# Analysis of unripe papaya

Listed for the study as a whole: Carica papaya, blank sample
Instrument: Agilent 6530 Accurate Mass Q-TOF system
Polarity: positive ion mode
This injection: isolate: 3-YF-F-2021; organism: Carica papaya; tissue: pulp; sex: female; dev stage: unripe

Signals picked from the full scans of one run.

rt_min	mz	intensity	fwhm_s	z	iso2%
0.93	255.937	2.0e3	13	-	-
0.94	128.023	1.3e3	21	-	-
0.94	152.034	1.4e3	4	-	-
0.95	140.953	1.9e3	13	-	-
0.96	182.978	2.3e3	3	-	-
0.97	182.975	2.1e3	9	-	-
0.99	153.948	1.4e3	13	-	-
1.01	175.974	1.4e3	33	-	-
1.03	128.951	1.9e3	13	-	-
1.12	223.988	2.1e3	23	-	-
1.12	182.974	1.7e3	4	-	-
1.16	182.979	2.1e3	7	-	-
1.20	151.950	1.8e3	15	-	-
1.20	128.951	1.6e3	31	-	-
1.22	140.955	1.7e3	6	-	-
1.29	122.964	3.3e3	23	-	-
1.30	149.954	2.5e3	3	-	-
1.40	128.024	1.4e3	10	-	-
1.46	186.957	1.4e3	4	-	-
1.49	182.975	1.8e3	9	-	-
1.50	175.975	1.5e3	25	-	-
1.50	130.965	2.2e3	38	-	-
1.54	470.269	2.4e3	5	1	-
1.54	146.164	2.2e3	6	-	-
1.54	140.953	2.2e3	12	-	-
1.55	128.954	1.7e3	2	-	-
1.58	922.009	1.5e3	1	-	-
1.59	110.963	1.3e3	2	-	-
1.61	156.051	1.9e3	2	-	-
1.61	145.005	1.5e3	6	-	-
1.61	427.905	3.5e3	6	-	-
1.61	413.909	1.5e3	1	-	-
1.61	86.960	1.4e3	7	-	-
1.62	354.962	2.4e3	4	-	-
1.62	130.021	1.8e3	2	-	-
1.62	500.894	1.3e3	1	1	-
1.62	414.886	3.5e3	6	-	-
1.62	202.934	2.5e3	4	-	-
1.62	222.939	2.0e3	6	-	-
1.62	130.024	1.9e3	2	-	-
1.62	330.893	1.8e3	3	-	-
1.62	543.879	1.5e3	5	-	-
1.62	371.954	1.4e3	6	-	-
1.63	299.044	4.1e3	6	-	-
1.63	201.042	3.8e3	6	-	-
1.63	186.066	3.6e3	8	-	-
1.63	69.984	3.6e3	7	-	-
1.63	440.966	3.5e3	5	-	-
1.63	258.979	3.4e3	4	-	-
1.63	187.063	3.3e3	8	-	-
1.63	108.962	2.9e3	6	-	-
1.63	656.856	2.6e3	5	1	60
1.63	528.872	2.4e3	5	-	-
1.63	526.898	2.0e3	5	-	-
1.63	429.896	1.9e3	5	-	-
1.63	572.846	1.8e3	2	1	-
1.63	486.886	1.3e3	6	-	-
1.63	497.908	1.3e3	5	-	-
1.63	258.982	3.1e3	3	-	-
1.63	424.954	2.9e3	5	-	-
1.63	541.880	2.9e3	5	-	-
1.63	344.872	2.8e3	7	-	-
1.63	412.924	2.7e3	3	-	-
1.63	88.952	2.5e3	8	-	-
1.63	411.923	2.5e3	6	-	-
1.63	270.027	2.5e3	6	-	-
1.63	558.858	2.4e3	6	-	-
1.63	655.858	2.4e3	4	-	-
1.63	229.001	2.0e3	4	-	-
1.63	115.021	2.0e3	5	-	-
1.63	498.905	1.8e3	6	-	-
1.63	355.954	1.6e3	3	-	-
1.63	643.860	1.6e3	4	-	-
1.63	644.847	1.5e3	3	-	-
1.63	154.034	1.5e3	7	-	-
1.63	271.024	1.4e3	6	-	-
1.63	598.869	1.4e3	6	2	-
1.63	114.987	4.2e3	7	-	-
1.63	138.972	3.6e3	6	-	-
1.63	370.957	3.3e3	6	-	-
1.63	540.878	3.3e3	5	-	-
1.63	336.921	2.4e3	5	-	-
1.63	301.043	2.2e3	4	-	-
1.63	557.861	2.2e3	5	-	-
1.63	524.902	1.7e3	5	-	-
1.63	670.837	1.7e3	5	-	-
1.63	598.864	1.6e3	3	2	-
1.63	672.838	1.6e3	5	1	46
1.63	599.868	1.5e3	5	2	-
1.63	468.898	1.5e3	5	-	-
1.63	544.865	1.4e3	4	-	-
1.63	530.863	1.4e3	6	-	-
1.63	216.917	1.4e3	6	-	-
1.63	499.902	1.3e3	5	-	-
1.64	353.944	3.9e3	5	-	-
1.64	412.920	3.1e3	6	-	-
1.64	337.962	2.9e3	5	-	-
1.64	156.049	2.9e3	5	-	-
1.64	638.878	2.6e3	4	-	-
1.64	654.857	2.3e3	5	-	-
